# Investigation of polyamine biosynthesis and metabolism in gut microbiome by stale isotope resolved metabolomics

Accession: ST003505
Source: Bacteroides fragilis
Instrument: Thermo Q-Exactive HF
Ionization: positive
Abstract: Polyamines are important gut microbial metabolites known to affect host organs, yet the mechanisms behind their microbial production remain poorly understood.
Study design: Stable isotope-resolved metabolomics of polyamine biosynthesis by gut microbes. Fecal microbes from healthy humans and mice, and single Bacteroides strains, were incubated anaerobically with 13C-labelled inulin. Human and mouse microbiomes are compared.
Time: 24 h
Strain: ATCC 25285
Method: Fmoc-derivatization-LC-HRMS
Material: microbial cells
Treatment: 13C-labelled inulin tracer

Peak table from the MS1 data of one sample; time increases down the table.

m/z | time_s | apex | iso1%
248.1282 | 412 | 7.7e6 | 15
219.1745 | 412 | 1.6e6 | 21
334.2953 | 412 | 1.5e6 | 25
252.0838 | 412 | 1.0e6 | -
406.3527 | 412 | 9.6e5 | -
465.2134 | 413 | 2.7e6 | -
290.2690 | 414 | 5.9e6 | 18
102.0135 | 414 | 8.2e6 | -
143.9969 | 414 | 1.6e6 | -
103.5080 | 414 | 1.1e6 | -
202.0822 | 414 | 8.7e5 | -
381.1446 | 414 | 8.4e5 | 39
218.5627 | 415 | 2.8e6 | 24
98.5125 | 415 | 2.7e6 | -
301.0706 | 415 | 1.1e6 | 16
226.1802 | 416 | 2.8e6 | 14
440.1398 | 416 | 1.3e6 | 25
244.1908 | 416 | 1.1e6 | 17
272.2584 | 416 | 1.0e6 | 21
250.1437 | 416 | 8.3e5 | -
144.9822 | 417 | 6.1e6 | -
102.0343 | 417 | 5.5e6 | -
111.0394 | 417 | 4.7e6 | -
369.1446 | 417 | 3.2e6 | 26
94.0456 | 417 | 1.9e6 | -
118.0865 | 417 | 1.8e6 | -
439.2059 | 417 | 1.3e6 | -
447.1664 | 417 | 1.2e6 | 29
213.0546 | 417 | 8.4e5 | -
386.1499 | 417 | 7.8e5 | -
242.1135 | 417 | 1.5e6 | -
438.2024 | 418 | 5.4e6 | -
250.1121 | 418 | 1.4e6 | 17
430.0900 | 419 | 6.1e6 | 25
390.1155 | 419 | 1.7e6 | -
88.0237 | 419 | 1.7e6 | -
247.5836 | 419 | 1.1e6 | -
605.1989 | 419 | 8.7e5 | -
102.0134 | 420 | 7.2e6 | -
166.0533 | 420 | 3.3e6 | -
458.0849 | 420 | 1.5e6 | -
214.0395 | 420 | 1.2e6 | 14
208.0220 | 420 | 1.1e6 | -
221.5239 | 420 | 8.8e5 | 23
222.5431 | 420 | 6.3e6 | 22
407.0947 | 420 | 1.4e6 | 52
205.5490 | 420 | 1.0e6 | -
113.9640 | 421 | 1.5e6 | -
410.1034 | 421 | 1.0e6 | -
213.5378 | 421 | 5.4e6 | -
216.1595 | 421 | 2.4e6 | -
234.0511 | 421 | 2.0e6 | -
302.2689 | 421 | 1.1e6 | -
205.6144 | 421 | 1.0e6 | -
426.0676 | 421 | 9.3e5 | -
295.2268 | 423 | 1.4e6 | 22
79.0185 | 424 | 2.5e6 | -
88.0236 | 424 | 1.3e6 | -
534.1681 | 424 | 1.1e6 | 61
195.1380 | 424 | 8.9e5 | -
541.1627 | 424 | 1.1e6 | 68
256.2635 | 425 | 1.2e6 | 17
256.1291 | 425 | 1.1e6 | -
452.2179 | 426 | 6.6e6 | 27
163.0390 | 426 | 5.9e6 | 11
417.1555 | 426 | 2.1e6 | 27
412.1866 | 426 | 2.1e6 | 29
254.5914 | 426 | 1.3e6 | 27
234.0913 | 426 | 7.9e5 | 21
679.2421 | 428 | 2.7e6 | -
98.5124 | 428 | 2.6e6 | -
228.2323 | 428 | 2.4e6 | 22
675.2305 | 428 | 2.3e6 | 78
548.1425 | 428 | 1.7e6 | -
349.1099 | 428 | 1.1e6 | -
530.2400 | 428 | 9.8e5 | 34
694.2127 | 428 | 8.8e5 | -
468.1711 | 429 | 2.3e6 | 22
466.1976 | 429 | 1.2e6 | -
355.5917 | 429 | 1.0e6 | 29
212.1030 | 429 | 3.7e6 | 13
244.0863 | 429 | 3.1e6 | -
232.5783 | 429 | 2.2e6 | 37
660.2657 | 429 | 1.3e6 | 33
169.0972 | 429 | 8.2e5 | -
88.0237 | 430 | 1.6e6 | -
186.1238 | 430 | 1.2e6 | -
686.2677 | 430 | 9.7e5 | 48
340.1183 | 430 | 8.5e5 | -
364.1155 | 430 | 4.0e6 | 58
354.1336 | 430 | 2.8e6 | -
132.0657 | 430 | 1.8e6 | -
677.2339 | 430 | 8.0e5 | 57
244.2636 | 431 | 3.7e6 | 16
348.6092 | 431 | 2.9e6 | -
551.1982 | 431 | 1.3e6 | 69
244.5880 | 431 | 8.3e5 | -
226.0625 | 432 | 9.8e5 | -
676.2328 | 432 | 2.0e6 | 66
79.0185 | 433 | 2.7e6 | -
